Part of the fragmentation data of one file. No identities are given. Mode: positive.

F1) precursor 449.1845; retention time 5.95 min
mz,intensity
267.0543,10
313.0595,100
449.1845,40

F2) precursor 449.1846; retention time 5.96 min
mz,intensity
267.0545,10
313.0597,100
449.1848,37

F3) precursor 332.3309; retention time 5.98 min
mz,intensity
330.3365,100
332.3310,31

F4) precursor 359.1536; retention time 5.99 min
mz,intensity
359.1538,100
359.2330,16

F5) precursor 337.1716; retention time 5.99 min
mz,intensity
107.0857,1
135.1171,1
201.0466,2
219.0573,9
337.1718,100

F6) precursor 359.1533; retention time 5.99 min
mz,intensity
359.1536,100
359.2343,21

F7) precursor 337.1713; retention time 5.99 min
mz,intensity
337.1713,100

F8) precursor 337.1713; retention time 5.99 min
mz,intensity
107.0855,1
135.1169,1
201.0463,2
219.0570,10
337.1714,100

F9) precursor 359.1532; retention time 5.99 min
mz,intensity
359.1534,100
359.2331,16

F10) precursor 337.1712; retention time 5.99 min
mz,intensity
201.0463,2
219.0569,9
337.1713,100

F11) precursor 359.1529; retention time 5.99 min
mz,intensity
337.1709,100
338.1743,25
339.1772,3
359.1529,71

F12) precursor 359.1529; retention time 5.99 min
mz,intensity
359.1532,100
359.2337,19

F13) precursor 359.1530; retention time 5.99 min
mz,intensity
359.1534,100
359.2350,24

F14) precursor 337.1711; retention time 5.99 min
mz,intensity
201.0461,2
219.0568,9
337.1712,100

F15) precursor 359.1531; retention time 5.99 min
mz,intensity
359.1537,100
359.2373,40

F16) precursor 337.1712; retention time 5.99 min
mz,intensity
201.0464,2
219.0569,8
337.1713,100

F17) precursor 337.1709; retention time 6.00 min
mz,intensity
201.0460,2
219.0567,8
337.1710,100

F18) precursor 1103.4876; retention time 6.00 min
mz,intensity
1103.4878,100

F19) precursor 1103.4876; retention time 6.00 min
mz,intensity
1103.4883,100

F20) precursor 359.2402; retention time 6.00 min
mz,intensity
359.1539,100
359.2379,57

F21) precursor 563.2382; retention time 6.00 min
mz,intensity
563.2387,100

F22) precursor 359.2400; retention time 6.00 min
mz,intensity
359.1537,100
359.2373,44

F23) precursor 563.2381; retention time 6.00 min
mz,intensity
563.2385,100

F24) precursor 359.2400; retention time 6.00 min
mz,intensity
330.3364,100
331.3397,23
332.3426,3
359.2400,12

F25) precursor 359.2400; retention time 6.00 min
mz,intensity
359.1540,100
359.2383,64

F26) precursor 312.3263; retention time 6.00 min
mz,intensity
312.3263,100

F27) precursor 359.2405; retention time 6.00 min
mz,intensity
359.1543,100
359.2383,53

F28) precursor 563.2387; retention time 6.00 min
mz,intensity
330.3369,100
331.3402,22
332.3313,3
332.3433,2
359.2405,4
563.2388,5

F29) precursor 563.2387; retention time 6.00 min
mz,intensity
563.2393,100

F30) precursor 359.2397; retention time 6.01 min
mz,intensity
359.1534,100
359.2369,44
